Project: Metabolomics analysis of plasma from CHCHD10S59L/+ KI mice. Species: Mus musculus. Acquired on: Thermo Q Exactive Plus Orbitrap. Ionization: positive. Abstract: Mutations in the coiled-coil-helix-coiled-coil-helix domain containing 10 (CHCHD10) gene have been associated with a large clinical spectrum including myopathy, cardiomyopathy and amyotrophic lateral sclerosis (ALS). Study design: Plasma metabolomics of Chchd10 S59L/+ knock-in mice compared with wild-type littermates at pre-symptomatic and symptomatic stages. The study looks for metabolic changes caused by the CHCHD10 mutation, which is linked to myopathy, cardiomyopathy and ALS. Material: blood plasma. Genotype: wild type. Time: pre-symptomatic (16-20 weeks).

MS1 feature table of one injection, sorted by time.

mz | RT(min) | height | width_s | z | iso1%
455.274 | 2.06 | 7.4e5 | 5 | 1 | 28
215.153 | 2.06 | 4.8e5 | 6 | - | -
81.071 | 2.06 | 3.8e5 | 2 | - | -
465.267 | 2.06 | 3.6e5 | 4 | - | -
136.112 | 2.06 | 1.1e6 | 8 | - | -
355.264 | 2.06 | 7.5e5 | 7 | 1 | 27
345.201 | 2.06 | 5.6e5 | 3 | - | -
172.147 | 2.06 | 5.2e5 | 5 | - | -
106.087 | 2.07 | 1.6e6 | 3 | - | -
547.321 | 2.07 | 7.8e5 | 9 | 1 | 48
105.071 | 2.07 | 7.0e5 | 8 | - | -
118.066 | 2.07 | 6.9e5 | 10 | - | -
547.343 | 2.07 | 5.9e5 | 6 | 1 | 24
115.055 | 2.07 | 4.5e5 | 6 | - | -
562.362 | 2.07 | 4.0e5 | 11 | - | -
368.275 | 2.07 | 3.6e5 | 4 | - | -
161.133 | 2.07 | 3.5e5 | 7 | - | -
484.281 | 2.07 | 3.4e5 | 3 | - | -
536.325 | 2.07 | 1.0e6 | 7 | 1 | 26
117.070 | 2.07 | 3.4e5 | 6 | - | -
413.227 | 2.08 | 2.4e6 | 5 | 1 | 33
119.086 | 2.08 | 1.2e6 | 5 | - | -
337.254 | 2.08 | 1.0e6 | 7 | 1 | 31
450.269 | 2.08 | 7.9e5 | 7 | - | -
208.064 | 2.08 | 4.1e5 | 6 | - | -
531.327 | 2.08 | 3.8e5 | 2 | - | -
500.297 | 2.09 | 2.1e6 | 6 | - | -
418.225 | 2.09 | 1.0e6 | 6 | - | -
259.130 | 2.09 | 9.9e5 | 4 | 1 | 14
403.206 | 2.09 | 4.7e5 | 5 | - | -
131.086 | 2.09 | 4.5e5 | 6 | - | -
518.307 | 2.09 | 1.8e6 | 8 | 1 | 15
143.086 | 2.09 | 4.8e5 | 7 | - | -
483.292 | 2.09 | 4.1e5 | 5 | - | -
128.063 | 2.09 | 4.0e5 | 8 | - | -
256.176 | 2.10 | 6.9e5 | 5 | 1 | 25
585.301 | 2.10 | 4.6e5 | 7 | - | -
155.107 | 2.10 | 1.4e6 | 15 | - | -
156.102 | 2.10 | 4.4e5 | 7 | - | -
199.149 | 2.10 | 3.4e5 | 6 | - | -
133.102 | 2.11 | 3.6e5 | 6 | - | -
471.269 | 2.11 | 2.4e6 | 7 | - | -
405.270 | 2.11 | 1.4e6 | 4 | 1 | 22
106.087 | 2.11 | 1.4e6 | 2 | - | -
160.097 | 2.11 | 7.9e5 | 40 | - | -
326.379 | 2.11 | 3.5e5 | 2 | - | -
115.055 | 2.11 | 3.4e5 | 4 | - | -
83.061 | 2.12 | 1.4e6 | 11 | - | -
240.153 | 2.12 | 6.0e5 | 4 | - | -
472.273 | 2.13 | 7.2e5 | 6 | - | -
411.212 | 2.13 | 4.4e5 | 5 | 1 | 37
435.331 | 2.13 | 4.3e5 | 8 | - | -
157.102 | 2.13 | 3.4e5 | 11 | - | -
335.238 | 2.13 | 4.3e5 | 7 | - | -
221.093 | 2.13 | 3.4e5 | 10 | - | -
285.182 | 2.13 | 1.1e6 | 12 | 1 | 17
416.317 | 2.13 | 6.7e5 | 7 | - | -
470.257 | 2.14 | 4.3e5 | 5 | - | -
115.051 | 2.15 | 4.0e5 | 4 | - | -
376.170 | 2.15 | 3.8e5 | 6 | - | -
398.307 | 2.15 | 7.0e5 | 6 | 1 | 28
301.177 | 2.16 | 7.1e5 | 6 | - | -
333.237 | 2.16 | 5.1e5 | 4 | 1 | 32
266.114 | 2.16 | 1.7e6 | 4 | 1 | 21
434.328 | 2.16 | 1.5e6 | 7 | - | -
119.086 | 2.16 | 3.7e5 | 7 | - | -
417.259 | 2.17 | 1.1e6 | 5 | 1 | 30
380.296 | 2.17 | 5.8e5 | 7 | 1 | 35
97.065 | 2.17 | 1.0e6 | 6 | 1 | 10
251.122 | 2.18 | 1.4e6 | 11 | 1 | 21
74.097 | 2.18 | 7.7e5 | 5 | - | -
415.243 | 2.18 | 2.2e6 | 6 | 1 | 29
478.264 | 2.18 | 1.5e6 | 8 | 1 | 33
385.196 | 2.18 | 3.2e5 | 6 | - | -
559.343 | 2.21 | 1.6e6 | 6 | 1 | 30
403.243 | 2.21 | 1.3e6 | 10 | - | -
151.062 | 2.21 | 4.1e5 | 6 | - | -
315.135 | 2.21 | 4.1e5 | 7 | 1 | 17
340.261 | 2.21 | 3.4e5 | 9 | - | -
545.306 | 2.21 | 2.2e6 | 5 | 1 | 35
460.253 | 2.21 | 6.0e5 | 9 | - | -
177.066 | 2.22 | 7.1e5 | 5 | - | -
427.243 | 2.22 | 7.2e5 | 6 | 1 | 31
389.263 | 2.22 | 3.3e5 | 4 | 1 | 34
108.045 | 2.23 | 7.3e5 | 5 | - | -
239.078 | 2.23 | 3.7e5 | 4 | - | -
100.040 | 2.23 | 3.0e5 | 5 | - | -
254.095 | 2.23 | 2.5e6 | 10 | - | -
220.089 | 2.23 | 2.1e6 | 11 | - | -
256.092 | 2.23 | 8.0e5 | 10 | - | -
271.093 | 2.23 | 3.7e5 | 5 | - | -
404.247 | 2.23 | 3.5e5 | 7 | - | -
222.086 | 2.24 | 6.7e5 | 11 | - | -
459.269 | 2.24 | 4.5e5 | 9 | - | -
358.214 | 2.24 | 4.3e5 | 8 | - | -
391.242 | 2.24 | 1.0e6 | 5 | 1 | 28
367.272 | 2.25 | 7.8e5 | 7 | - | -
475.228 | 2.25 | 4.7e5 | 8 | 1 | 28
377.217 | 2.26 | 1.2e6 | 4 | - | -
95.086 | 2.26 | 8.6e5 | 13 | - | -
